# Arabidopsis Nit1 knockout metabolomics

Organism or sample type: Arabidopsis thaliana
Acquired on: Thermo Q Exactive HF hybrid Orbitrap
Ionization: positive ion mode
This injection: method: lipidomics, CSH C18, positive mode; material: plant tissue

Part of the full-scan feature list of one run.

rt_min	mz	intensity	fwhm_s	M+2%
3.54	368.4255	6.1e5	2	-
3.55	301.1412	2.7e6	3	-
3.55	413.2666	2.0e6	3	-
3.56	847.4745	4.7e6	2	44
3.56	884.6022	2.3e6	3	12
3.56	409.3792	1.1e6	2	-
3.56	187.6235	8.5e5	2	-
3.56	479.3738	7.5e5	2	-
3.56	187.6289	5.6e5	2	-
3.56	842.5179	2.4e6	2	42
3.57	685.4437	4.7e5	2	-
3.58	231.6419	1.6e6	3	-
3.58	335.2584	1.3e6	2	-
3.58	307.2270	1.3e6	2	-
3.58	954.6162	1.1e6	3	-
3.58	231.6493	9.0e5	2	-
3.58	231.8927	8.7e5	2	-
3.58	200.0739	8.1e5	52	-
3.58	567.4412	7.6e5	2	-
3.58	231.9001	5.2e5	2	-
3.59	828.5391	2.4e6	3	10
3.59	494.3844	2.0e6	2	-
3.59	816.5386	1.1e6	3	-
3.59	131.1625	1.1e6	9	-
3.59	947.5138	1.1e6	4	23
3.59	782.5365	9.8e5	3	-
3.59	408.7734	8.3e5	4	-
3.59	788.5452	7.3e5	2	-
3.59	232.8806	6.9e5	3	-
3.59	393.2909	6.3e5	21	-
3.59	830.5913	3.5e6	2	18
3.59	364.3578	1.7e6	2	-
3.59	160.0758	1.2e6	2	-
3.59	415.7993	8.5e5	2	-
3.59	800.5451	7.9e5	3	-
3.59	789.5122	6.3e5	5	-
3.60	812.5053	1.1e6	2	-
3.61	473.3185	1.5e6	2	-
3.61	228.1051	5.5e5	34	-
3.62	324.3263	6.2e5	2	-
3.62	280.2640	6.1e5	2	-
3.62	819.4871	5.6e5	3	-
3.62	597.4132	3.3e6	2	8
3.62	413.2666	2.2e6	5	-
3.62	784.5131	1.9e6	2	-
3.62	395.3675	1.8e6	2	-
3.62	592.4580	1.7e6	2	-
3.62	796.5473	1.1e6	2	-
3.62	595.4727	1.0e6	2	-
3.62	789.4683	9.1e5	2	-
3.62	1171.8369	6.9e5	2	-
3.62	756.5548	4.9e5	2	-
3.63	842.5550	3.4e6	3	12
3.63	845.5031	3.3e6	2	15
3.63	806.5076	3.3e6	3	12
3.63	324.2172	2.0e6	16	-
3.63	840.5467	1.7e6	2	-
3.63	463.3788	1.1e6	2	-
3.63	694.5028	1.0e6	2	-
3.63	787.4975	1.0e6	2	-
3.63	811.4620	7.8e5	3	-
3.63	567.4203	5.7e5	5	-
3.63	864.5363	5.4e5	3	-
3.63	188.0550	5.3e5	23	-
3.64	708.4611	1.5e6	2	10
3.64	856.6071	6.7e5	3	10
3.64	657.4348	6.7e5	2	-
3.65	430.8044	8.7e5	3	-
3.65	617.4425	7.4e5	2	-
3.65	533.3842	6.7e5	2	-
3.65	732.4820	5.9e5	3	-
3.65	422.8071	5.2e5	4	-
3.65	543.4415	5.1e5	4	-
3.65	301.1412	3.3e6	5	-
3.65	551.4255	2.5e6	3	-
3.65	826.5968	1.6e6	4	16
3.65	436.3424	1.5e6	6	-
3.65	828.5402	1.0e6	4	-
3.65	801.4590	8.9e5	3	15
3.65	955.5943	7.9e5	4	-
3.65	414.2701	5.6e5	5	-
3.65	583.4369	5.6e5	3	-
3.66	545.4571	2.3e6	2	9
3.66	822.5141	1.8e6	2	-
3.66	827.4695	1.3e6	2	-
3.66	366.2642	8.8e5	17	-
3.66	805.4872	8.4e5	2	-
3.66	187.0618	8.2e5	36	-
3.67	772.5495	4.7e6	2	-
3.67	832.5262	2.0e6	3	17
3.67	794.5320	1.2e6	2	-
3.67	800.5807	9.9e5	4	12
3.67	688.4924	7.4e5	2	-
3.67	817.5431	7.3e5	3	30
3.67	837.4809	5.2e5	3	-
3.68	360.3240	5.1e6	2	-
3.68	675.6772	3.2e6	2	-
3.68	770.5335	2.0e6	3	-
3.68	776.5239	1.5e6	3	-
3.68	810.5260	1.4e6	2	29
3.68	950.6367	1.1e6	4	-
3.68	383.4000	9.5e5	2	-
3.68	394.7759	7.9e5	2	-
3.68	382.3797	6.9e5	2	-
3.68	476.3292	6.7e5	2	-
3.68	479.3736	5.5e5	3	-
3.68	853.4843	5.3e5	3	-
3.68	141.0005	4.1e6	6	-
3.69	774.5649	4.9e6	2	13
3.69	425.8019	2.5e6	4	-
3.69	820.5499	2.3e6	2	26
3.69	845.5034	1.8e6	2	11
3.69	410.7782	1.7e6	3	-
3.69	571.4366	1.3e6	2	-
3.69	571.4727	1.2e6	3	-
3.69	848.5295	9.8e5	3	-
3.69	800.5443	9.5e5	2	-
3.69	890.5895	8.7e5	3	-
3.69	951.5666	7.3e5	3	-
3.69	432.3839	6.8e5	3	-
3.70	783.4796	2.9e6	2	13
3.70	589.4836	2.7e6	2	12
3.70	786.5749	2.6e6	2	12
3.70	778.5229	2.5e6	2	12
3.70	395.3675	2.4e6	3	-
3.70	957.5558	2.1e6	2	14
3.70	714.5079	1.6e6	3	-
3.70	840.5461	1.5e6	2	-
3.70	813.5131	1.5e6	3	-
3.70	796.5474	1.2e6	2	-
3.70	952.6050	9.9e5	2	-
3.70	758.4980	8.8e5	5	-
3.70	413.3780	7.7e5	3	-
3.70	799.5685	7.5e5	6	-
3.70	607.4942	7.1e5	2	-
3.70	805.4605	6.4e5	1	-
3.70	569.4575	5.7e5	4	-
3.70	834.5525	5.5e5	2	51
3.71	205.0862	4.8e6	60	-
3.71	141.0006	3.8e6	7	-
3.71	214.0802	1.3e6	34	-
3.71	435.3474	9.4e5	2	-
3.71	216.0950	8.6e5	27	-
3.71	214.0742	5.5e5	24	-
3.72	702.2146	4.5e6	2	52
3.72	879.7214	2.3e6	2	-
3.72	451.3554	1.4e6	2	-
3.72	769.4862	1.3e6	3	14
3.72	786.5058	7.0e5	3	-
3.72	815.5265	5.3e5	4	-
3.73	401.7836	1.1e6	4	-
3.73	409.7811	1.1e6	3	-
3.73	510.3558	7.5e5	3	-
3.73	885.4779	7.4e5	2	-
3.73	492.4046	5.3e5	3	-
3.74	940.6003	4.3e6	2	17
3.74	945.5555	3.6e6	2	18
3.74	130.0653	3.2e6	2	-
3.74	863.4962	2.8e6	2	24
3.74	505.4005	2.5e6	2	-
3.74	798.5652	1.6e6	6	-
3.74	814.5604	7.2e5	3	-
3.74	159.0112	5.3e5	24	-
3.74	599.4677	4.9e5	1	-
3.74	730.5027	1.6e6	2	12
3.74	816.5382	8.9e5	6	-
3.74	806.5363	7.9e5	3	-
3.74	751.5384	5.3e5	2	-
3.75	857.5185	3.5e6	2	-
3.75	879.5010	1.8e6	3	18
3.75	403.3000	5.8e5	3	-
3.75	352.3578	5.0e5	2	-
3.76	389.1346	1.7e6	3	-
3.76	567.4205	8.4e5	4	-
3.77	404.3738	1.8e6	3	-
3.77	387.3472	1.4e6	2	-
3.77	667.4326	7.4e5	3	-
3.77	613.4269	7.1e5	4	-
3.77	337.2740	2.9e6	2	-
3.77	306.2794	2.2e6	3	-
3.77	772.5497	2.2e6	3	-
3.77	726.5079	1.6e6	4	-
3.77	409.3292	1.6e6	3	-
3.77	784.5124	1.4e6	2	-
3.77	860.6015	1.4e6	3	-
3.77	722.5130	1.1e6	2	-
3.77	684.4298	5.8e5	4	-
3.77	519.4053	5.7e5	2	-
3.78	757.5512	7.9e5	2	-
3.78	789.5130	7.6e5	3	-
3.78	408.7733	4.9e5	3	-
3.79	580.4580	4.8e6	3	7
3.79	808.5505	3.6e6	6	20
3.79	585.4118	2.2e6	3	9
3.79	404.7783	1.5e6	4	-
3.79	776.5231	1.5e6	3	-
3.79	817.5432	8.5e5	5	-
3.79	820.5216	7.5e5	2	28
3.79	684.4612	6.6e5	4	-
3.79	1147.8360	5.5e5	2	-
3.79	559.4365	2.9e6	3	11
3.79	766.5484	1.2e6	2	-
3.79	759.4450	8.1e5	3	-
3.79	734.4987	5.7e5	3	-
3.79	307.2272	4.7e5	2	-
3.80	559.4718	6.6e5	3	-
3.80	796.5500	6.3e5	3	-
3.80	836.5290	5.4e5	3	-
3.80	489.3944	5.3e5	3	-
3.81	715.4318	2.6e6	4	11
3.81	782.4976	1.5e6	3	-
3.81	957.5558	5.0e5	3	-
3.82	258.0978	5.7e5	24	-
3.82	737.4143	5.3e5	3	-
3.82	632.3951	7.4e5	3	-
3.83	464.3737	4.7e6	4	5
3.83	884.5558	2.7e6	2	-
3.83	506.4208	2.6e6	5	-
3.83	804.5399	2.1e6	2	-
3.83	597.4129	2.0e6	2	-
3.83	188.1273	1.7e6	2	-
3.83	595.4725	1.3e6	5	-
3.83	188.1328	1.1e6	2	-
3.83	131.1625	1.1e6	6	-
3.83	300.1448	1.0e6	203	-
3.83	770.5338	9.3e5	3	-
3.83	801.5833	8.8e5	2	-
3.83	694.4529	8.7e5	4	-
3.83	463.3534	7.3e5	3	-
3.83	188.3781	7.2e5	2	-
3.83	187.0577	5.7e5	24	-
3.83	191.0704	5.5e5	3	-
3.83	760.5119	5.2e5	2	-
3.83	293.1750	5.0e5	6	-
3.83	188.3835	4.8e5	2	-
3.83	308.2076	4.8e5	17	-
3.84	592.4578	2.4e6	2	-
3.84	395.3674	1.3e6	2	-
3.84	816.5772	1.1e6	3	-
3.84	949.5294	7.1e5	2	-
3.84	956.6306	5.3e5	2	-
3.84	129.1024	5.0e5	17	-
3.84	163.1330	1.7e6	67	-
3.84	156.1133	9.0e5	104	-
3.85	214.1019	1.0e6	3	-
3.85	233.1122	4.9e5	5	-
3.86	800.5810	1.5e6	3	-
3.86	785.4567	1.4e6	2	-
3.86	826.5959	1.1e6	3	-
3.86	589.4738	6.0e5	2	-
3.86	494.3840	5.0e5	3	-
3.86	791.5400	4.3e6	4	-
3.86	693.4494	2.2e6	6	-
3.88	729.4926	5.0e6	3	-
3.88	764.1539	2.3e6	2	-
3.88	834.6110	1.7e6	2	-
3.88	461.3261	1.3e6	3	-
3.88	191.6304	4.6e6	3	-
3.88	146.3636	4.1e6	3	-
3.88	764.9201	3.8e6	3	-
3.88	602.4764	3.4e6	3	-
3.88	793.5693	3.1e6	3	-
3.88	233.1901	3.0e6	2	-
3.88	337.2739	2.7e6	3	-
3.88	305.2112	2.6e6	2	-
3.88	333.2423	2.4e6	2	-
3.88	128.0619	2.4e6	2	-
3.88	146.6108	2.3e6	3	-
3.88	515.3736	2.3e6	2	-
3.88	475.3423	2.3e6	2	-
3.88	469.2798	1.9e6	2	-
3.88	146.6143	1.8e6	3	-
3.88	261.2212	1.8e6	3	-
3.88	215.1793	1.7e6	3	-
3.88	191.8814	8.7e5	3	-
3.88	790.5542	7.5e5	4	-
3.88	131.0856	7.4e5	2	-
3.89	309.2425	2.4e6	2	-
3.89	353.2686	8.8e5	3	-
3.91	195.1380	1.3e6	2	-
3.92	184.0734	1.9e6	2	-
3.94	219.0477	7.8e5	3	-
3.95	238.6572	5.2e6	3	-
3.95	238.9001	4.6e6	3	-
3.95	595.4743	4.2e6	6	-
3.95	238.9079	2.9e6	3	-
3.95	775.5373	2.1e6	3	-
3.95	153.3679	9.2e5	3	-
3.95	826.5957	3.0e6	3	-
3.95	793.5672	1.8e6	2	-
3.95	757.5267	1.7e6	2	-
3.95	808.5485	1.5e6	3	-
3.95	630.5102	8.9e5	3	-
3.95	153.3715	5.4e5	3	-
3.96	411.7860	2.1e6	2	-
3.96	982.6468	1.9e6	2	-
3.97	822.5662	3.8e6	2	-
3.97	568.4276	1.7e6	2	-
3.97	591.4985	1.7e6	2	-
3.97	774.5648	8.3e5	2	-
3.97	413.8019	8.1e5	3	-
3.97	752.5317	3.9e6	2	-
3.97	792.5256	1.8e6	2	-
3.97	208.6313	1.4e6	2	-
3.97	208.6376	8.8e5	3	-
3.97	208.8823	6.9e5	2	-
3.97	557.4576	5.6e5	2	-
3.98	304.2116	9.4e5	2	-
3.99	788.5455	5.2e6	5	-
3.99	190.1248	4.0e6	3	-
3.99	142.8654	2.8e6	3	-
3.99	190.1303	2.8e6	3	-
3.99	142.8691	1.9e6	3	-
3.99	190.3755	1.7e6	3	-
3.99	415.2250	1.2e6	3	-
3.99	787.5236	1.2e6	5	-
3.99	143.1162	1.2e6	3	-
3.99	190.3811	1.2e6	3	-
3.99	830.5938	1.1e6	2	-
3.99	185.8683	1.0e6	3	-
3.99	725.4787	9.5e5	2	-
3.99	311.2585	9.5e5	3	-
3.99	465.2619	9.1e5	4	-
3.99	143.1197	7.7e5	3	-
3.99	185.8734	6.4e5	3	-
3.99	359.3161	5.5e5	15	-
3.99	445.3681	5.5e5	2	-
3.99	489.2623	4.7e5	2	-
3.99	447.2513	6.5e5	2	-
4.02	848.5807	3.5e6	3	-
4.02	424.7939	3.1e6	3	-
4.02	790.5476	3.4e6	3	-
4.02	429.3733	1.2e6	2	-
4.02	714.5161	9.9e5	2	-
4.02	212.6323	5.5e5	2	-
4.03	764.0179	1.5e6	5	-
4.03	433.3317	1.2e6	6	-
4.03	788.5887	9.8e5	2	-
4.03	184.1197	9.6e5	2	-
4.03	184.1248	5.6e5	2	-
4.03	143.3693	4.9e5	2	-
4.04	860.5575	4.0e6	4	20
4.04	392.7783	3.6e6	3	-
4.04	765.4715	3.4e6	5	15
4.04	772.5493	2.6e6	2	-
4.04	942.6161	2.4e6	2	-
4.04	750.5076	1.9e6	2	-
4.04	341.3055	1.7e6	4	-
4.04	537.4157	1.2e6	5	-
4.04	809.5521	4.9e5	5	-
4.04	876.5612	4.4e6	2	16
4.04	599.5041	4.2e6	3	7
4.04	802.5965	1.8e6	2	-
4.04	859.5345	1.8e6	2	-
4.04	338.3422	7.0e5	5	-
4.04	258.0979	5.1e5	10	-
4.05	855.5003	1.5e6	3	17
4.05	806.5396	1.1e6	3	-
4.05	131.1625	1.1e6	7	-
4.05	947.5706	9.3e5	2	-
4.05	907.5220	9.0e5	2	-
4.05	824.5406	6.0e5	5	-
4.05	182.1276	5.5e5	2	-
4.06	281.1652	5.7e5	12	-
4.06	686.4771	9.3e5	4	-
4.06	437.4107	6.8e5	2	-
4.06	188.0551	5.3e5	11	-
4.07	783.5029	5.1e6	2	13
4.07	904.6007	4.9e6	3	17
4.07	769.4872	4.9e6	3	12
4.07	959.5714	1.9e6	6	23
4.07	599.4682	1.4e6	3	-
4.07	410.7785	1.1e6	3	-
4.07	563.4677	5.3e5	2	-
4.08	820.5499	3.4e6	3	-
4.08	300.1449	9.8e5	12	-
4.08	535.4115	9.1e5	2	-
4.08	780.4811	6.7e5	4	-
4.08	622.4452	6.0e5	3	-
4.08	436.3428	5.4e5	9	-
4.08	563.4427	5.2e5	2	-
4.08	187.0578	4.7e5	9	-
4.08	752.5320	1.2e6	3	-
4.08	743.5417	1.1e6	3	-
4.08	598.4918	1.0e6	5	-
4.08	816.5764	7.6e5	3	-
4.08	726.5074	7.0e5	2	-
4.09	232.1198	1.3e6	16	-
4.09	214.1021	1.3e6	9	-
4.09	214.0778	1.3e6	15	-
4.09	214.0802	1.1e6	10	-
4.09	216.0950	9.1e5	16	-
4.09	200.0740	7.9e5	11	-
4.09	832.5706	6.4e5	4	-
4.09	233.1125	5.3e5	10	-
4.10	159.0305	8.4e5	8	-
4.11	561.4523	3.1e6	3	-
4.11	768.5640	2.4e6	3	14
4.11	722.5346	1.1e6	3	-
4.11	800.5799	9.6e5	3	-
